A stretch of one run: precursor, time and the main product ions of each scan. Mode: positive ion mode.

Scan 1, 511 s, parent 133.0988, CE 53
86.0965	22
87.0998	100

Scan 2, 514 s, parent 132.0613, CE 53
86.0965	100

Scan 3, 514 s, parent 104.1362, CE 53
58.0655	27
59.0733	6
60.0811	100

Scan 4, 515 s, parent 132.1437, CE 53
86.0965	100

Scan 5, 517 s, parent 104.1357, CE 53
58.0655	26
59.0732	6
60.0811	100

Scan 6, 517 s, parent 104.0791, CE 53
58.0655	28
59.0733	5
60.0811	100

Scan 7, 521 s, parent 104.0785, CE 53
58.0655	26
59.0732	5
60.0811	100

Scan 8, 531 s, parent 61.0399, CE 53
61.0399	100
61.0844	27

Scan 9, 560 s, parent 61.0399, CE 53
51.2358	2
61.0399	100

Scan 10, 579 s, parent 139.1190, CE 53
74.0867	11
92.1104	100
121.0397	10

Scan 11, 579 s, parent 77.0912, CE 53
57.0524	3
59.0680	100
60.0568	6
61.0647	36
77.0913	58

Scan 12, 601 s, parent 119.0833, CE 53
58.0655	69
59.0688	100
59.0732	30
60.0766	49
73.0842	7

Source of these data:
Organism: Mus musculus
MS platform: Thermo Q Exactive Orbitrap
Preparation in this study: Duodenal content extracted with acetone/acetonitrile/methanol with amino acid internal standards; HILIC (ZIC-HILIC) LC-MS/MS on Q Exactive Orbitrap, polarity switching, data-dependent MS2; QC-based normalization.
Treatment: intracerebroventricular leptin
Dose: 3 µg per mouse
Material: duodenum intestinal content
Time: 4 h after injection
This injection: treatment group: Leptin
Title: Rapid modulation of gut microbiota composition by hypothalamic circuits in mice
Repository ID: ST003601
